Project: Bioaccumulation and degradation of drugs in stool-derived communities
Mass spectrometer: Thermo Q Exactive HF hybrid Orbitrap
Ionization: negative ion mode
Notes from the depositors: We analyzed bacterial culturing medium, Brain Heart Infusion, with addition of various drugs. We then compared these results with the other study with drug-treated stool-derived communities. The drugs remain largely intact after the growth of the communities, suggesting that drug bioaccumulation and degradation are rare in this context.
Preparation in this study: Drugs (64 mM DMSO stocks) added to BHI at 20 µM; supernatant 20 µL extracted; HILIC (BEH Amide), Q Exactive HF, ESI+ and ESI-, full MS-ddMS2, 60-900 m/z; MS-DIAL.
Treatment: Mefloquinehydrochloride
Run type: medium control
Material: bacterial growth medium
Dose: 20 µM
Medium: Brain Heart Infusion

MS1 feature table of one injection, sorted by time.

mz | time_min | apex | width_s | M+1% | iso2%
184.097 | 0.94 | 3.3e5 | 4 | - | -
350.136 | 0.94 | 2.5e5 | 3 | - | -
170.082 | 0.94 | 1.6e5 | 4 | - | -
365.024 | 0.94 | 1.4e5 | 3 | - | -
331.151 | 0.94 | 1.3e6 | 3 | - | -
61.987 | 0.94 | 1.0e6 | 11 | - | -
156.030 | 0.94 | 5.9e5 | 3 | - | -
278.981 | 0.94 | 4.3e5 | 3 | - | -
299.079 | 0.94 | 2.2e5 | 5 | - | -
208.010 | 0.94 | 1.8e5 | 4 | - | -
198.077 | 0.95 | 1.5e6 | 5 | - | -
115.020 | 0.95 | 1.4e6 | 3 | - | -
232.975 | 0.95 | 1.4e6 | 3 | - | -
353.135 | 0.95 | 1.3e6 | 4 | - | -
208.992 | 0.95 | 1.3e6 | 6 | - | -
173.045 | 0.95 | 1.3e6 | 10 | - | -
330.167 | 0.95 | 1.3e6 | 4 | - | -
201.038 | 0.95 | 1.3e6 | 3 | - | -
181.050 | 0.95 | 1.1e6 | 5 | - | -
316.121 | 0.95 | 9.6e5 | 5 | - | -
460.230 | 0.95 | 8.1e5 | 3 | - | -
363.141 | 0.95 | 7.4e5 | 3 | - | -
160.061 | 0.95 | 6.7e5 | 5 | - | -
135.026 | 0.95 | 6.1e5 | 7 | - | -
308.135 | 0.95 | 5.5e5 | 3 | - | -
80.964 | 0.95 | 5.0e5 | 3 | - | -
128.071 | 0.95 | 4.9e5 | 8 | - | -
207.050 | 0.95 | 4.8e5 | 4 | - | -
316.151 | 0.95 | 4.5e5 | 3 | - | -
99.925 | 0.95 | 4.1e5 | 6 | - | -
146.081 | 0.95 | 4.0e5 | 2 | - | -
415.220 | 0.95 | 3.8e5 | 2 | - | -
144.959 | 0.95 | 3.8e5 | 3 | - | -
355.207 | 0.95 | 3.3e5 | 11 | - | -
318.137 | 0.95 | 3.2e5 | 3 | - | -
246.098 | 0.95 | 2.3e5 | 3 | - | -
201.088 | 0.95 | 2.2e5 | 3 | - | -
366.177 | 0.96 | 1.2e6 | 3 | - | -
172.061 | 0.96 | 1.2e6 | 9 | - | -
179.056 | 0.96 | 1.1e6 | 4 | - | -
186.045 | 0.96 | 1.0e6 | 5 | - | -
87.008 | 0.96 | 9.8e5 | 5 | - | -
281.099 | 0.96 | 8.4e5 | 3 | - | -
254.080 | 0.96 | 8.0e5 | 5 | - | -
332.096 | 0.96 | 6.6e5 | 4 | - | -
290.034 | 0.96 | 6.3e5 | 5 | - | -
94.994 | 0.96 | 6.1e5 | 6 | - | -
71.013 | 0.96 | 4.3e5 | 6 | - | -
198.023 | 0.96 | 2.4e5 | 6 | - | -
205.029 | 0.96 | 2.3e5 | 4 | - | -
263.125 | 0.96 | 6.3e5 | 5 | - | -
176.997 | 0.96 | 4.4e5 | 19 | - | -
223.020 | 0.96 | 3.5e5 | 6 | - | -
256.077 | 0.96 | 3.1e5 | 3 | - | -
408.169 | 0.96 | 2.9e5 | 2 | - | -
191.014 | 0.96 | 2.7e5 | 3 | - | -
302.065 | 0.96 | 2.5e5 | 3 | - | -
155.034 | 0.96 | 2.1e5 | 5 | - | -
89.260 | 0.97 | 6.0e5 | 4 | - | -
88.788 | 0.97 | 5.2e5 | 5 | - | -
229.033 | 0.98 | 5.5e5 | 4 | - | -
358.112 | 0.98 | 4.9e5 | 3 | - | -
269.034 | 0.98 | 3.5e5 | 6 | - | -
260.970 | 0.98 | 9.8e5 | 4 | - | -
98.024 | 0.98 | 8.8e5 | 4 | - | -
131.090 | 0.98 | 5.2e5 | 8 | - | -
82.953 | 0.99 | 1.4e6 | 12 | - | -
354.204 | 0.99 | 1.3e6 | 15 | - | -
409.246 | 0.99 | 1.1e6 | 17 | - | -
392.204 | 0.99 | 1.1e6 | 3 | - | -
116.664 | 0.99 | 1.0e6 | 4 | - | -
144.991 | 0.99 | 6.9e5 | 13 | - | -
119.025 | 0.99 | 5.5e5 | 5 | - | -
152.986 | 0.99 | 4.8e5 | 3 | - | -
390.180 | 1.00 | 4.2e5 | 7 | - | -
260.023 | 1.00 | 4.1e5 | 4 | - | -
211.008 | 1.00 | 3.8e5 | 13 | - | -
347.194 | 1.00 | 7.2e5 | 4 | - | -
118.045 | 1.00 | 6.9e5 | 4 | - | -
313.101 | 1.00 | 3.9e5 | 5 | - | -
337.029 | 1.00 | 3.0e5 | 5 | - | -
117.375 | 1.01 | 1.0e6 | 5 | - | -
472.230 | 1.01 | 7.1e5 | 4 | - | -
235.046 | 1.01 | 5.4e5 | 5 | - | -
209.069 | 1.01 | 5.0e5 | 5 | - | -
232.028 | 1.01 | 4.1e5 | 5 | - | -
273.017 | 1.01 | 4.0e5 | 7 | - | -
112.982 | 1.01 | 3.8e5 | 4 | - | -
209.004 | 1.01 | 3.4e5 | 13 | - | -
350.139 | 1.01 | 2.8e5 | 2 | - | -
255.026 | 1.01 | 2.2e5 | 5 | - | -
216.944 | 1.02 | 1.3e6 | 6 | - | -
165.022 | 1.02 | 4.5e5 | 20 | - | -
323.014 | 1.02 | 2.4e5 | 5 | - | -
220.065 | 1.03 | 7.7e5 | 9 | - | -
273.002 | 1.03 | 4.9e5 | 5 | - | -
273.073 | 1.03 | 4.4e5 | 7 | - | -
174.096 | 1.03 | 4.3e5 | 7 | - | -
271.963 | 1.03 | 4.2e5 | 4 | - | -
341.088 | 1.03 | 4.0e5 | 11 | - | -
345.038 | 1.03 | 3.0e5 | 4 | - | -
496.139 | 1.03 | 2.7e5 | 7 | - | -
347.146 | 1.03 | 2.5e5 | 4 | - | -
194.988 | 1.03 | 2.0e5 | 7 | - | -
100.011 | 1.03 | 6.3e5 | 4 | - | -
182.118 | 1.03 | 3.7e5 | 10 | - | -
241.010 | 1.03 | 3.6e5 | 2 | - | -
189.040 | 1.03 | 1.7e5 | 9 | - | -
231.012 | 1.04 | 8.5e5 | 7 | - | -
274.120 | 1.04 | 4.3e5 | 5 | - | -
122.975 | 1.04 | 2.9e5 | 13 | - | -
227.067 | 1.04 | 2.8e5 | 4 | - | -
446.214 | 1.04 | 2.7e5 | 6 | - | -
263.044 | 1.04 | 2.5e5 | 4 | - | -
179.997 | 1.04 | 2.4e5 | 7 | - | -
410.249 | 1.05 | 3.0e5 | 3 | - | -
291.008 | 1.05 | 2.1e5 | 16 | - | -
100.003 | 1.05 | 1.9e5 | 5 | - | -
226.072 | 1.05 | 1.1e6 | 8 | - | -
152.035 | 1.05 | 5.8e5 | 6 | - | -
257.947 | 1.05 | 5.0e5 | 7 | - | -
501.200 | 1.05 | 4.8e5 | 3 | - | -
458.215 | 1.05 | 2.1e5 | 4 | - | -
73.030 | 1.05 | 2.1e5 | 2 | - | -
115.039 | 1.05 | 2.1e5 | 12 | - | -
495.136 | 1.06 | 1.1e6 | 9 | - | -
399.189 | 1.06 | 8.6e5 | 4 | 23 | -
461.071 | 1.06 | 3.5e5 | 5 | - | -
414.090 | 1.06 | 2.6e5 | 4 | - | -
453.163 | 1.06 | 1.9e5 | 2 | - | -
128.931 | 1.07 | 6.8e5 | 7 | - | -
320.099 | 1.07 | 2.5e5 | 8 | - | -
80.964 | 1.07 | 2.2e5 | 7 | - | -
147.033 | 1.07 | 1.3e5 | 5 | - | -
343.151 | 1.07 | 1.3e6 | 7 | - | -
415.083 | 1.07 | 4.1e5 | 5 | - | -
426.244 | 1.07 | 2.9e5 | 5 | - | -
315.120 | 1.07 | 2.5e5 | 4 | - | -
535.187 | 1.07 | 2.1e5 | 3 | - | -
261.065 | 1.07 | 2.0e5 | 5 | - | -
467.141 | 1.08 | 1.4e6 | 4 | 26 | -
413.086 | 1.08 | 1.3e6 | 4 | - | -
491.103 | 1.08 | 9.7e5 | 4 | 22 | -
440.105 | 1.08 | 8.3e5 | 5 | 25 | -
215.103 | 1.08 | 5.4e5 | 8 | - | -
470.171 | 1.08 | 4.4e5 | 4 | - | -
566.284 | 1.08 | 1.9e5 | 5 | - | -
146.027 | 1.08 | 1.8e5 | 5 | - | -
365.097 | 1.09 | 3.3e5 | 4 | - | -
473.166 | 1.09 | 2.5e5 | 4 | - | -
637.193 | 1.09 | 2.3e5 | 3 | - | -
428.168 | 1.09 | 1.9e5 | 3 | - | -
507.154 | 1.09 | 1.8e5 | 4 | - | -
240.017 | 1.09 | 1.7e5 | 4 | - | -
137.035 | 1.09 | 1.4e5 | 9 | - | -
290.082 | 1.09 | 1.4e5 | 5 | - | -
329.191 | 1.09 | 5.8e5 | 12 | - | -
153.066 | 1.09 | 1.9e5 | 5 | - | -
439.256 | 1.09 | 1.4e5 | 5 | - | -
325.141 | 1.09 | 1.4e5 | 10 | - | -
244.076 | 1.10 | 1.4e6 | 6 | 11 | -
89.009 | 1.10 | 1.1e6 | 3 | - | -
212.104 | 1.10 | 7.6e5 | 7 | - | -
519.159 | 1.10 | 6.1e5 | 4 | 23 | -
181.098 | 1.10 | 5.7e5 | 5 | - | -
226.085 | 1.10 | 5.0e5 | 5 | - | -
165.066 | 1.10 | 3.7e5 | 5 | - | -
325.013 | 1.10 | 3.5e5 | 5 | - | -
605.221 | 1.10 | 3.5e5 | 3 | - | -
283.130 | 1.10 | 2.9e5 | 10 | - | -
193.995 | 1.10 | 2.3e5 | 7 | - | -
143.034 | 1.10 | 2.0e5 | 8 | - | -
239.024 | 1.10 | 1.7e5 | 6 | - | -
103.039 | 1.10 | 1.7e5 | 11 | - | -
265.068 | 1.10 | 1.3e5 | 7 | - | -
148.062 | 1.11 | 8.0e5 | 7 | - | -
293.076 | 1.11 | 2.4e5 | 5 | - | -
475.181 | 1.11 | 2.0e5 | 4 | - | -
369.037 | 1.11 | 1.8e5 | 5 | - | -
189.076 | 1.11 | 1.7e5 | 3 | - | -
207.051 | 1.11 | 1.3e5 | 7 | - | -
256.119 | 1.12 | 2.2e5 | 13 | - | -
295.052 | 1.12 | 2.1e5 | 5 | - | -
401.204 | 1.12 | 1.8e5 | 3 | - | -
126.055 | 1.12 | 1.4e5 | 12 | - | -
487.187 | 1.12 | 1.2e6 | 4 | 27 | -
272.162 | 1.12 | 1.7e5 | 6 | - | -
509.169 | 1.12 | 1.6e5 | 3 | - | -
181.071 | 1.12 | 1.4e5 | 3 | - | -
161.026 | 1.12 | 1.3e5 | 10 | - | -
101.024 | 1.13 | 7.4e5 | 8 | - | -
202.108 | 1.13 | 6.7e5 | 8 | - | -
290.034 | 1.13 | 3.6e5 | 6 | - | -
228.100 | 1.13 | 2.4e5 | 6 | - | -
238.049 | 1.13 | 2.4e5 | 6 | - | -
167.082 | 1.13 | 2.2e5 | 5 | - | -
317.135 | 1.13 | 2.0e5 | 5 | - | -
472.188 | 1.13 | 1.9e5 | 3 | - | -
111.008 | 1.13 | 1.6e5 | 3 | - | -
372.214 | 1.13 | 1.3e5 | 8 | - | -
147.029 | 1.14 | 1.3e6 | 7 | - | -
455.215 | 1.14 | 1.2e6 | 4 | 27 | -
327.029 | 1.14 | 2.9e5 | 7 | - | -
248.078 | 1.14 | 2.7e5 | 8 | - | -
263.080 | 1.14 | 2.5e5 | 6 | - | -
316.065 | 1.14 | 2.3e5 | 5 | - | -
186.077 | 1.14 | 2.3e5 | 10 | - | -
500.216 | 1.14 | 1.6e5 | 6 | - | -
350.148 | 1.14 | 1.4e5 | 8 | - | -
568.299 | 1.14 | 1.6e5 | 5 | - | -
196.072 | 1.15 | 2.3e5 | 6 | - | -
403.184 | 1.15 | 2.1e5 | 14 | - | -
179.056 | 1.15 | 1.5e5 | 35 | - | -
255.135 | 1.15 | 1.4e5 | 7 | - | -
174.077 | 1.16 | 1.3e6 | 5 | 8 | -
168.066 | 1.16 | 1.1e6 | 7 | 11 | -
203.997 | 1.16 | 5.9e5 | 7 | - | -
376.165 | 1.16 | 5.6e5 | 14 | 28 | 28
230.067 | 1.16 | 4.3e5 | 8 | - | -
227.163 | 1.16 | 2.7e5 | 3 | - | -
210.088 | 1.16 | 1.9e5 | 6 | - | -
169.061 | 1.16 | 1.6e5 | 5 | - | -
179.038 | 1.17 | 3.2e5 | 10 | - | -
171.946 | 1.17 | 2.9e5 | 14 | - | -
269.114 | 1.17 | 2.6e5 | 12 | - | -
201.051 | 1.17 | 2.0e5 | 7 | - | -
527.226 | 1.17 | 2.0e5 | 10 | - | -
273.146 | 1.17 | 1.9e5 | 9 | - | -
199.072 | 1.17 | 1.4e5 | 11 | - | -
175.061 | 1.18 | 6.4e5 | 8 | 10 | -
115.020 | 1.18 | 4.0e5 | 8 | - | -
326.111 | 1.18 | 1.9e5 | 6 | - | -
279.018 | 1.18 | 1.4e5 | 8 | - | -
211.072 | 1.19 | 1.3e6 | 5 | - | -
182.093 | 1.19 | 3.3e5 | 8 | - | -
502.231 | 1.19 | 2.0e5 | 9 | 38 | -
314.115 | 1.19 | 1.5e5 | 4 | - | -
258.092 | 1.19 | 3.2e5 | 7 | - | -
157.011 | 1.19 | 2.0e5 | 9 | - | -
362.111 | 1.19 | 1.6e5 | 9 | - | -
213.124 | 1.20 | 8.2e5 | 12 | 10 | -
78.918 | 1.20 | 7.7e5 | 2 | - | -
80.916 | 1.20 | 7.0e5 | 2 | - | -
89.008 | 1.20 | 5.2e5 | 3 | - | -
116.996 | 1.20 | 3.3e5 | 4 | - | -
310.097 | 1.20 | 3.1e5 | 6 | - | -
335.092 | 1.20 | 2.3e5 | 10 | - | -
364.152 | 1.20 | 2.1e5 | 6 | - | -
162.839 | 1.20 | 1.6e5 | 8 | - | -
296.125 | 1.20 | 1.6e5 | 7 | - | -
160.841 | 1.20 | 1.6e5 | 9 | - | -
115.920 | 1.21 | 7.8e5 | 17 | - | -
389.147 | 1.21 | 1.4e5 | 6 | - | -
226.119 | 1.21 | 4.4e5 | 9 | - | -
206.012 | 1.21 | 2.1e5 | 12 | - | -
229.083 | 1.21 | 1.7e5 | 7 | - | -
160.051 | 1.21 | 1.6e5 | 6 | - | -
275.123 | 1.22 | 5.5e5 | 9 | - | -
239.077 | 1.22 | 2.3e5 | 4 | - | -
164.035 | 1.22 | 1.5e5 | 10 | - | -
204.041 | 1.23 | 1.0e6 | 6 | 11 | -
345.121 | 1.23 | 4.9e5 | 9 | - | -
317.948 | 1.23 | 1.5e5 | 5 | - | -
100.933 | 1.24 | 7.8e5 | 12 | - | -
113.024 | 1.24 | 3.0e5 | 14 | - | -
116.996 | 1.24 | 2.2e5 | 5 | - | -
356.044 | 1.24 | 2.0e5 | 6 | - | -
319.945 | 1.24 | 1.6e5 | 5 | - | -
299.115 | 1.24 | 1.3e6 | 9 | 17 | -
102.055 | 1.24 | 9.5e5 | 2 | - | -
320.125 | 1.24 | 5.3e5 | 10 | - | -
149.045 | 1.24 | 5.0e5 | 5 | - | -
341.191 | 1.24 | 4.0e5 | 18 | - | -
206.789 | 1.24 | 2.8e5 | 11 | - | -
131.034 | 1.24 | 2.4e5 | 8 | - | -
228.972 | 1.24 | 1.5e5 | 9 | - | -
424.150 | 1.24 | 1.3e5 | 13 | - | -
187.061 | 1.24 | 1.3e5 | 11 | - | -
354.046 | 1.25 | 2.3e5 | 5 | - | -
195.051 | 1.26 | 2.8e5 | 6 | - | -
100.933 | 1.27 | 8.5e5 | 2 | - | -
257.114 | 1.27 | 7.0e5 | 9 | 13 | -
381.039 | 1.27 | 5.0e5 | 7 | 17 | -
435.188 | 1.27 | 4.1e5 | 5 | 33 | -
224.988 | 1.27 | 3.7e5 | 4 | - | -
373.173 | 1.27 | 3.5e5 | 4 | - | -
307.030 | 1.27 | 2.7e5 | 8 | - | -
311.044 | 1.27 | 2.6e5 | 7 | - | -
321.071 | 1.27 | 1.9e5 | 7 | - | -
333.083 | 1.27 | 1.6e5 | 9 | - | -
287.004 | 1.28 | 7.5e5 | 6 | 17 | 108
229.119 | 1.28 | 6.5e5 | 11 | 12 | -
82.953 | 1.28 | 5.9e5 | 23 | - | -
183.113 | 1.28 | 5.2e5 | 13 | - | -
379.041 | 1.28 | 5.0e5 | 8 | - | -
226.986 | 1.28 | 3.6e5 | 5 | - | -
227.169 | 1.28 | 2.6e5 | 9 | - | -
140.985 | 1.28 | 2.1e5 | 20 | - | -
222.765 | 1.28 | 1.4e5 | 10 | - | -
309.046 | 1.28 | 2.8e5 | 6 | - | -
276.120 | 1.28 | 2.3e5 | 3 | - | -
259.055 | 1.28 | 1.8e5 | 4 | - | -
270.073 | 1.28 | 1.3e5 | 9 | - | -
309.028 | 1.29 | 2.8e5 | 8 | - | -
301.769 | 1.29 | 1.4e5 | 9 | - | -
358.162 | 1.30 | 3.5e5 | 5 | - | -
227.108 | 1.30 | 3.4e5 | 5 | - | -
454.181 | 1.30 | 2.0e5 | 14 | - | -
450.189 | 1.30 | 1.9e5 | 7 | - | -
338.136 | 1.30 | 1.6e5 | 5 | - | -
430.174 | 1.30 | 1.4e5 | 3 | - | -
314.172 | 1.31 | 6.7e5 | 18 | - | -
227.165 | 1.31 | 2.6e5 | 9 | - | -
113.007 | 1.31 | 2.1e5 | 6 | - | -
444.181 | 1.31 | 1.9e5 | 10 | - | -
339.120 | 1.31 | 1.4e5 | 8 | - | -
115.920 | 1.31 | 9.1e5 | 20 | - | -
177.040 | 1.31 | 6.5e5 | 14 | - | -
380.146 | 1.31 | 5.0e5 | 5 | 25 | -
259.130 | 1.31 | 2.8e5 | 10 | - | -
204.791 | 1.31 | 2.0e5 | 11 | - | -
339.056 | 1.31 | 1.6e5 | 6 | - | -
100.933 | 1.32 | 8.4e5 | 16 | - | -
396.096 | 1.32 | 4.5e5 | 8 | - | -
250.091 | 1.32 | 3.8e5 | 9 | - | -
197.093 | 1.32 | 3.4e5 | 13 | - | -
275.981 | 1.32 | 1.9e5 | 5 | - | -
261.109 | 1.32 | 1.8e5 | 5 | - | -
182.045 | 1.33 | 5.7e5 | 9 | - | -
294.689 | 1.33 | 5.5e5 | 7 | - | -
329.014 | 1.33 | 4.4e5 | 7 | 20 | -
375.605 | 1.33 | 2.3e5 | 6 | - | -
198.038 | 1.33 | 2.0e5 | 5 | - | -
285.708 | 1.33 | 1.9e5 | 9 | - | -
229.976 | 1.33 | 1.7e5 | 5 | - | -
280.104 | 1.33 | 1.7e5 | 6 | - | -
373.607 | 1.33 | 1.6e5 | 5 | - | -
285.976 | 1.33 | 6.2e5 | 6 | - | -
296.687 | 1.33 | 5.3e5 | 6 | - | -
394.098 | 1.33 | 4.2e5 | 8 | - | -
335.110 | 1.33 | 2.9e5 | 5 | - | -
251.023 | 1.33 | 2.8e5 | 8 | - | -
240.028 | 1.33 | 2.7e5 | 10 | - | -
248.741 | 1.33 | 2.5e5 | 7 | - | -
227.043 | 1.33 | 2.1e5 | 3 | - | -
331.655 | 1.33 | 2.1e5 | 4 | - | -
452.087 | 1.33 | 1.7e5 | 5 | - | -
239.140 | 1.33 | 1.3e5 | 7 | - | -
287.705 | 1.33 | 1.3e5 | 8 | - | -
341.136 | 1.33 | 1.3e5 | 7 | - | -
283.978 | 1.34 | 7.9e5 | 5 | - | -
219.077 | 1.34 | 7.6e5 | 9 | 14 | -
250.739 | 1.34 | 5.3e5 | 8 | - | -
331.012 | 1.34 | 4.9e5 | 6 | - | -
252.737 | 1.34 | 3.5e5 | 9 | - | -
297.028 | 1.34 | 2.6e5 | 8 | - | -
292.691 | 1.34 | 2.2e5 | 6 | - | -
289.012 | 1.34 | 2.0e5 | 17 | - | -
298.685 | 1.34 | 2.0e5 | 6 | - | -
329.658 | 1.34 | 1.8e5 | 6 | - | -
182.824 | 1.34 | 1.5e5 | 8 | - | -
230.970 | 1.34 | 1.5e5 | 10 | - | -
341.016 | 1.34 | 1.3e5 | 8 | - | -
171.041 | 1.35 | 6.6e5 | 5 | - | -
204.051 | 1.35 | 5.1e5 | 8 | - | -
250.057 | 1.35 | 4.9e5 | 8 | - | -
199.108 | 1.35 | 3.3e5 | 13 | - | -
208.786 | 1.35 | 1.4e5 | 12 | - | -
341.054 | 1.35 | 1.3e5 | 6 | - | -
281.998 | 1.36 | 1.4e5 | 8 | - | -
196.061 | 1.36 | 1.7e5 | 8 | - | -
239.004 | 1.37 | 5.5e5 | 4 | - | -
241.002 | 1.37 | 4.7e5 | 4 | - | -
227.039 | 1.37 | 2.5e5 | 7 | - | -
112.962 | 1.37 | 2.4e5 | 10 | - | -
383.146 | 1.37 | 2.2e5 | 7 | - | -
505.168 | 1.37 | 1.9e5 | 7 | - | -
160.080 | 1.37 | 1.8e5 | 6 | - | -
507.165 | 1.37 | 1.7e5 | 6 | - | -
114.019 | 1.38 | 3.7e5 | 9 | - | -
356.147 | 1.38 | 3.1e5 | 4 | - | -
273.109 | 1.38 | 2.4e5 | 20 | - | -
307.012 | 1.38 | 2.3e5 | 3 | - | -
283.996 | 1.38 | 1.6e5 | 7 | - | -
116.920 | 1.38 | 1.6e5 | 26 | - | -
292.013 | 1.38 | 1.4e5 | 4 | - | -
138.019 | 1.38 | 1.3e5 | 33 | - | -
387.189 | 1.38 | 3.5e5 | 5 | - | -
202.018 | 1.38 | 3.4e5 | 9 | - | -
142.050 | 1.38 | 2.9e5 | 13 | - | -
325.013 | 1.38 | 2.8e5 | 7 | - | -
305.014 | 1.38 | 2.3e5 | 4 | - | -
145.050 | 1.38 | 2.3e5 | 20 | - | -
226.085 | 1.38 | 2.1e5 | 5 | - | -
337.004 | 1.38 | 1.8e5 | 3 | - | -
283.104 | 1.38 | 1.5e5 | 5 | - | -
243.099 | 1.39 | 1.2e6 | 9 | 9 | -
453.200 | 1.39 | 8.1e5 | 5 | 20 | -
475.183 | 1.39 | 6.1e5 | 4 | 22 | -
477.199 | 1.39 | 4.4e5 | 10 | - | -
